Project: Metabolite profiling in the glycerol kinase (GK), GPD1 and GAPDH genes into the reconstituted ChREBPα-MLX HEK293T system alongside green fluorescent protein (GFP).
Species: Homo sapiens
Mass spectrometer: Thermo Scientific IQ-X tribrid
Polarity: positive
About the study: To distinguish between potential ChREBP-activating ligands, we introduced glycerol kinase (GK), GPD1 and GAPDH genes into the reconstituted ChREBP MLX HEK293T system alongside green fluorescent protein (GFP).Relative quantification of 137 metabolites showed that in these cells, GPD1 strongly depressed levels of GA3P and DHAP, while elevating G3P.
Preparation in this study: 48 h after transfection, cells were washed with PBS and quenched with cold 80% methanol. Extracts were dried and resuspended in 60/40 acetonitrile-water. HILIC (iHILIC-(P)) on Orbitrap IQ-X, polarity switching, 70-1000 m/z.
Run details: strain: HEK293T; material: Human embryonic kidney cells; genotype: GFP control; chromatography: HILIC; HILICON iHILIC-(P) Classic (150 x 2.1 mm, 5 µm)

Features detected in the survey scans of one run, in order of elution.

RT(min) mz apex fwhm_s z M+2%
6.85 200.184 5.0e4 17 - -
6.85 300.203 4.8e4 14 - -
6.85 220.647 4.3e4 5 - -
6.85 310.202 4.2e4 20 - -
6.85 120.102 4.1e4 11 - -
6.85 226.144 4.0e4 11 - -
6.85 177.070 3.7e4 11 - -
6.85 166.098 3.7e4 37 - -
6.85 224.113 3.4e4 9 - -
6.87 184.074 4.7e5 8 - -
6.87 134.081 4.1e5 9 - -
6.87 104.107 4.0e5 9 - -
6.87 321.123 3.7e5 8 - -
6.87 294.119 3.5e5 6 - -
6.87 180.087 3.2e5 14 - -
6.87 162.076 2.6e5 9 - -
6.87 76.039 2.6e5 8 - -
6.87 328.151 2.4e5 8 1 -
6.87 342.167 2.2e5 8 - -
6.87 103.087 2.2e5 6 - -
6.87 283.042 2.1e5 6 - -
6.87 233.059 2.0e5 8 - -
6.87 171.138 1.9e5 15 - -
6.87 352.093 1.8e5 6 - -
6.87 99.055 1.7e5 15 - -
6.87 100.039 1.7e5 6 - -
6.87 116.075 1.7e5 17 - -
6.87 119.082 1.7e5 8 - -
6.87 74.097 1.6e5 18 - -
6.87 196.074 1.5e5 18 - -
6.87 88.076 1.4e5 11 - -
6.87 208.170 1.3e5 26 - -
6.87 85.076 1.3e5 9 - -
6.87 279.094 1.3e5 15 - -
6.87 300.069 1.2e5 9 - -
6.87 306.077 1.1e5 8 - -
6.87 172.153 9.5e4 15 - -
6.87 194.154 8.8e4 9 - -
6.87 112.087 8.0e4 8 - -
6.87 399.188 7.5e4 18 - -
6.87 246.134 7.4e4 8 - -
6.87 279.047 6.0e4 8 - -
6.87 149.023 5.4e4 8 - -
6.87 185.092 5.2e4 11 - -
6.87 302.135 5.2e4 9 - -
6.87 290.241 5.0e4 9 - -
6.87 248.059 4.9e4 6 - -
6.87 243.146 4.7e4 6 - -
6.87 304.151 4.4e4 8 - -
6.87 330.130 4.4e4 9 - -
6.87 123.079 4.3e4 12 - -
6.87 113.071 4.3e4 11 - -
6.87 127.087 4.2e4 11 - -
6.87 131.118 4.2e4 11 - -
6.87 157.061 4.1e4 12 - -
6.87 144.077 4.1e4 11 - -
6.87 435.191 3.6e4 6 - -
6.87 136.022 3.6e4 17 - -
6.87 215.158 3.4e4 12 - -
6.90 127.021 4.3e5 7 - -
6.90 266.124 4.1e5 8 - -
6.90 163.978 2.9e5 11 - -
6.90 148.004 2.2e5 12 - -
6.90 265.086 2.0e5 8 - -
6.90 574.095 1.9e5 6 - -
6.90 539.023 1.9e5 8 - -
6.90 168.077 1.7e5 8 - -
6.90 414.008 1.0e5 8 - -
6.90 398.034 8.5e4 11 - -
6.90 773.077 7.4e4 10 - -
6.90 523.049 7.0e4 11 - -
6.90 274.188 5.6e4 11 - -
6.90 285.120 4.9e4 6 - -
6.90 88.022 4.3e4 39 - -
6.90 125.650 3.8e4 6 - -
6.92 876.110 5.9e5 6 1 32
6.92 753.093 2.2e5 6 - -
6.95 995.168 3.2e5 7 - -
6.95 873.139 4.6e4 6 - -
6.95 935.641 3.9e4 9 - -
6.97 745.139 6.6e5 7 1 26
6.97 870.154 4.9e5 7 1 33
6.97 380.113 2.6e5 10 1 -
6.97 370.096 1.5e5 6 - -
6.97 127.019 1.2e5 12 - -
6.97 207.639 8.9e4 10 - -
6.97 371.157 4.0e4 6 - -
7.00 84.044 6.0e5 11 1 -
7.00 239.106 5.5e4 11 - -
7.00 119.720 5.0e4 11 - -
7.00 97.076 4.8e4 9 - -
7.00 267.050 4.7e4 8 - -
7.00 238.075 4.5e4 9 - -
7.00 120.413 4.5e4 11 - -
7.02 102.057 3.5e5 9 1 23
7.02 120.059 2.3e5 9 - -
7.02 782.596 1.9e5 8 - -
7.02 197.104 1.9e5 9 - -
7.02 103.052 7.6e4 9 - -
7.02 98.060 7.2e4 20 - -
7.02 977.490 6.4e4 6 2 -
7.02 781.994 6.0e4 8 - -
7.02 198.043 5.8e4 11 - -
7.02 320.146 5.3e4 6 - -
7.02 269.080 5.2e4 6 - -
7.02 75.057 4.6e4 8 - -
7.02 175.072 4.4e4 8 - -
7.02 249.108 4.1e4 8 - -
7.02 414.272 3.7e4 11 - -
7.02 359.204 3.5e4 9 - -
7.05 146.081 6.0e5 12 1 -
7.05 233.113 5.2e5 8 - -
7.05 234.097 4.7e5 9 1 -
7.05 130.086 4.4e5 9 1 -
7.05 121.063 3.4e5 9 - -
7.05 782.395 1.9e5 6 - -
7.05 214.091 1.9e5 27 1 -
7.05 782.194 1.5e5 6 - -
7.05 176.128 1.2e5 8 - -
7.05 405.144 1.0e5 11 - -
7.05 308.115 1.0e5 11 - -
7.05 977.741 9.2e4 6 - -
7.05 458.225 7.1e4 11 - -
7.05 246.182 4.2e4 8 - -
7.07 265.031 5.7e5 11 1 9
7.07 148.097 4.3e5 8 - -
7.07 193.064 4.1e5 8 - -
7.07 196.064 3.2e5 8 - -
7.07 171.077 2.0e5 8 - -
7.07 194.085 2.0e5 32 - -
7.07 241.130 2.0e5 8 - -
7.07 596.217 1.7e5 8 - -
7.07 422.106 1.6e5 9 - -
7.07 190.082 1.3e5 8 - -
7.07 782.797 1.1e5 9 - -
7.07 204.087 6.8e4 18 - -
7.07 382.173 6.3e4 9 - -
7.07 346.161 6.1e4 11 - -
7.07 198.088 5.7e4 11 - -
7.07 389.240 5.0e4 11 - -
7.07 406.133 4.9e4 6 - -
7.07 189.101 4.6e4 9 - -
7.07 428.262 4.6e4 9 - -
7.07 274.090 4.5e4 6 - -
7.07 289.052 4.3e4 11 - -
7.07 290.172 3.8e4 8 - -
7.07 281.081 3.8e4 6 - -
7.07 384.151 3.7e4 14 - -
7.10 129.066 4.6e5 8 - -
7.10 258.110 2.9e5 8 - -
7.10 219.027 2.3e5 9 - -
7.10 206.048 2.3e5 8 - -
7.10 249.037 2.0e5 6 - -
7.10 368.157 1.9e5 12 1 -
7.10 276.119 1.5e5 8 - -
7.10 233.063 1.3e5 6 - -
7.10 203.053 1.2e5 8 - -
7.10 359.230 6.6e4 9 - -
7.10 146.093 4.8e4 6 - -
7.10 300.120 4.7e4 8 - -
7.10 120.056 4.1e4 11 - -
7.10 117.068 3.7e4 14 - -
7.12 250.051 6.1e5 9 1 8
7.12 432.246 5.4e5 9 1 -
7.12 70.065 5.3e5 26 1 -
7.12 88.112 2.1e5 14 - -
7.12 266.056 2.0e5 8 - -
7.12 173.092 1.9e5 14 1 -
7.12 298.097 1.8e5 20 1 -
7.12 234.077 1.7e5 8 - -
7.12 400.256 1.5e5 9 1 -
7.12 157.097 1.1e5 9 - -
7.12 245.113 1.1e5 15 - -
7.12 302.135 8.4e4 11 - -
7.12 163.054 8.0e4 12 - -
7.12 346.048 7.8e4 11 - -
7.12 209.069 7.4e4 8 - -
7.12 228.113 7.2e4 11 - -
7.12 174.088 6.6e4 8 - -
7.12 341.219 5.7e4 12 - -
7.12 116.065 5.6e4 8 - -
7.12 407.076 4.9e4 9 - -
7.12 369.225 4.9e4 14 - -
7.12 101.060 4.6e4 8 - -
7.12 207.124 4.3e4 14 - -
7.12 116.077 3.7e4 8 - -
7.12 330.074 3.5e4 11 - -
7.12 188.176 3.4e4 14 - -
7.15 321.123 4.1e5 15 1 -
7.15 290.081 3.4e5 8 1 -
7.15 389.215 2.5e5 9 1 -
7.15 148.043 1.6e5 8 - -
7.15 100.112 1.2e5 15 - -
7.15 288.167 1.2e5 8 - -
7.15 273.108 1.1e5 9 - -
7.15 199.624 9.5e4 11 - -
7.15 351.069 8.9e4 8 - -
7.15 228.087 7.1e4 12 - -
7.15 539.331 5.7e4 8 - -
7.15 228.089 5.4e4 9 - -
7.15 270.169 4.6e4 8 - -
7.15 123.040 4.6e4 14 - -
7.15 306.077 4.6e4 9 - -
7.15 320.092 4.5e4 18 - -
7.15 398.241 4.1e4 12 - -
7.15 310.087 3.9e4 14 - -
7.15 273.054 3.9e4 8 - -
7.15 203.103 3.7e4 6 - -
7.18 331.112 6.5e5 8 1 -
7.18 291.119 4.5e5 11 1 -
7.18 177.069 3.0e5 8 - -
7.18 313.115 1.9e5 8 - -
7.18 310.036 1.1e5 8 - -
7.18 261.156 8.9e4 8 - -
7.18 239.070 8.2e4 9 - -
7.18 309.109 7.9e4 8 - -
7.18 295.042 7.3e4 9 - -
7.18 309.151 6.6e4 8 - -
7.18 294.062 5.6e4 6 - -
7.18 304.151 5.5e4 8 - -
7.18 247.167 5.3e4 23 - -
7.18 513.127 4.6e4 8 - -
7.18 280.097 4.4e4 15 - -
7.18 260.124 4.4e4 8 - -
7.18 230.079 3.6e4 6 - -
7.18 373.172 3.6e4 9 - -
7.20 208.014 4.2e5 8 - -
7.20 191.103 3.7e5 8 - -
7.20 219.098 3.1e5 8 - -
7.20 130.050 2.8e5 9 - -
7.20 203.139 2.2e5 8 - -
7.20 276.049 1.6e5 6 - -
7.20 192.040 1.6e5 8 - -
7.20 260.074 1.2e5 8 - -
7.20 810.133 1.1e5 8 - -
7.20 327.131 1.1e5 6 - -
7.20 433.205 9.1e4 8 - -
7.20 116.066 8.3e4 9 - -
7.20 101.071 8.1e4 14 - -
7.20 119.082 7.1e4 9 - -
7.20 202.181 6.7e4 14 - -
7.20 288.119 6.5e4 11 - -
7.20 385.172 6.1e4 15 - -
7.20 85.076 5.3e4 15 - -
7.20 77.282 5.1e4 9 - -
7.20 222.098 4.1e4 18 - -
7.20 77.283 4.1e4 8 - -
7.20 232.155 4.0e4 18 - -
7.23 248.035 5.8e5 9 - -
7.23 220.082 3.0e5 10 - -
7.23 114.055 2.4e5 12 - -
7.23 375.188 1.3e5 6 - -
7.23 255.065 1.0e5 6 - -
7.23 133.063 8.0e4 6 - -
7.23 171.055 7.5e4 6 - -
7.23 381.146 7.2e4 6 - -
7.23 322.107 6.7e4 9 - -
7.23 398.170 6.4e4 8 - -
7.23 399.076 6.2e4 6 - -
7.23 478.182 4.5e4 9 - -
7.23 145.050 3.4e4 12 - -
7.25 170.067 1.5e5 6 - -
7.28 98.071 5.7e5 7 - -
7.28 258.091 5.4e5 8 - -
7.28 205.119 2.5e5 8 - -
7.30 377.123 6.6e5 4 - -
7.30 83.060 4.4e5 12 - -
7.30 575.143 4.2e5 6 - -
7.30 326.031 3.9e5 6 - -
7.30 419.134 3.4e5 6 - -
7.30 204.123 3.3e5 6 - -
7.30 111.055 3.0e5 6 - -
7.30 95.061 2.6e5 7 - -
7.30 230.096 2.5e5 4 - -
7.30 351.159 2.0e5 6 - -
7.30 310.057 1.7e5 6 - -
7.30 96.056 1.5e5 6 - -
7.30 215.070 1.5e5 4 - -
7.30 168.033 1.5e5 6 - -
7.30 279.094 1.4e5 6 - -
7.30 194.078 1.3e5 4 - -
7.30 108.056 1.2e5 6 - -
7.30 76.039 1.0e5 15 - -
7.30 112.051 7.2e4 6 - -
7.33 132.088 4.3e5 15 - -
7.33 160.133 3.2e5 7 - -
7.33 284.080 3.0e5 6 - -
7.33 359.169 1.4e5 4 - -
7.33 134.077 1.4e5 12 - -
7.33 116.076 1.2e5 18 - -
7.40 154.059 3.2e5 6 - -
7.40 264.143 2.5e5 7 - -
7.40 132.478 2.0e5 12 - -
7.40 131.678 1.8e5 13 - -
7.40 72.056 1.5e5 7 - -
7.40 260.172 6.3e4 10 - -
7.42 520.250 3.5e5 6 - -
7.42 115.050 3.4e5 12 - -
7.42 378.116 1.5e5 9 - -
7.45 362.085 6.4e5 13 - -
7.45 284.107 5.9e5 12 - -
7.45 132.086 5.7e5 16 - -
7.45 280.092 5.4e5 6 - -
7.45 219.134 5.3e5 9 - -
7.45 262.103 2.8e5 6 - -
7.45 523.200 2.5e5 4 - -
7.45 111.027 1.1e5 10 - -
7.45 257.020 9.0e4 6 - -
7.45 125.000 7.5e4 6 - -
7.47 259.207 6.3e4 6 - -
7.50 386.169 1.7e5 6 - -
7.52 184.074 9.4e4 9 - -
7.55 77.022 5.5e5 9 - -
7.55 77.024 5.1e5 10 - -
7.55 436.151 4.8e5 6 - -
7.55 130.063 2.9e5 12 - -
7.55 181.045 1.0e5 6 - -
7.55 306.264 8.2e4 4 - -
7.57 233.059 3.7e5 9 - -
7.57 205.119 1.8e5 7 - -
7.57 190.071 1.3e5 7 - -
7.59 233.077 4.6e5 9 - -
7.59 87.055 4.6e5 10 - -
7.59 148.056 3.7e5 10 - -
7.59 81.045 2.8e5 15 - -
7.59 72.081 2.7e5 15 - -
7.59 162.022 2.5e5 9 - -
7.59 86.097 2.4e5 16 - -
7.62 131.047 5.4e5 10 - -
7.62 131.034 2.9e5 9 - -
7.62 147.548 1.8e5 7 - -
7.62 306.076 1.5e5 13 - -
7.62 146.607 1.4e5 7 - -
7.62 92.037 1.4e5 16 - -
7.62 116.073 1.3e5 13 - -
7.62 111.055 1.3e5 13 - -
7.64 268.104 3.7e5 13 - -
7.64 149.058 3.4e5 10 - -
7.64 90.091 3.0e5 16 - -
7.64 471.293 2.6e5 7 - -
7.64 103.087 1.1e5 15 - -
7.64 172.153 1.1e5 12 - -
7.67 263.088 6.0e5 7 - -
7.67 304.114 4.9e5 7 - -
7.67 375.199 3.5e5 9 - -
7.67 185.033 2.9e5 12 - -
7.67 289.238 2.7e5 15 - -
7.67 147.090 2.6e5 4 - -
7.67 85.028 2.3e5 9 - -
7.67 171.138 2.2e5 13 - -
7.69 177.022 5.3e5 6 - -
7.69 171.077 2.2e5 6 - -
7.69 387.200 2.2e5 4 - -
7.69 88.112 2.1e5 16 - -
7.69 208.170 1.4e5 19 - -
7.69 74.097 1.4e5 12 - -
7.71 73.791 5.6e5 11 - -
7.71 171.113 5.1e5 18 - -
7.71 332.562 4.1e5 5 - -
7.71 542.069 4.0e5 6 - -
7.71 702.073 3.6e5 6 1 -
7.71 428.038 3.3e5 5 - -
7.71 136.062 3.3e5 21 - -
7.71 971.202 3.0e5 7 - -
7.71 130.086 2.9e5 5 - -
7.71 686.099 2.3e5 6 - -
7.71 86.060 1.9e5 12 - -
7.71 436.139 1.8e5 5 - -
7.71 166.028 1.5e5 5 - -
7.71 73.902 1.5e5 5 - -
7.71 218.114 1.4e5 9 - -
7.71 73.903 1.4e5 5 - -
7.71 132.084 1.2e5 11 - -
7.71 298.097 1.2e5 17 - -
7.71 349.118 1.2e5 6 - -
7.71 430.230 1.2e5 5 - -
7.71 768.091 1.2e5 5 - -
7.71 166.032 1.1e5 5 - -
7.71 198.089 9.8e4 6 - -
7.71 97.040 9.3e4 5 - -
7.71 194.118 8.0e4 11 - -
7.71 187.127 6.7e4 6 - -
7.74 134.081 1.5e5 11 - -
7.74 168.044 1.3e5 6 - -
7.74 347.193 9.3e4 6 - -
7.74 345.214 6.7e4 11 - -
7.74 202.181 6.6e4 8 - -
7.74 163.072 5.8e4 8 - -
7.77 473.121 3.6e5 8 - -
7.77 115.123 1.1e5 17 - -
7.77 246.145 9.7e4 8 - -
7.77 188.176 3.5e4 12 - -
7.79 132.072 1.4e5 12 - -
7.79 160.133 1.3e5 6 - -
7.79 158.045 5.4e4 12 - -
7.82 72.044 5.4e5 8 - -
7.82 116.034 4.2e5 6 - -
7.82 405.210 3.4e5 9 1 -
7.82 190.119 3.1e5 8 - -
7.82 330.074 2.1e5 11 - -
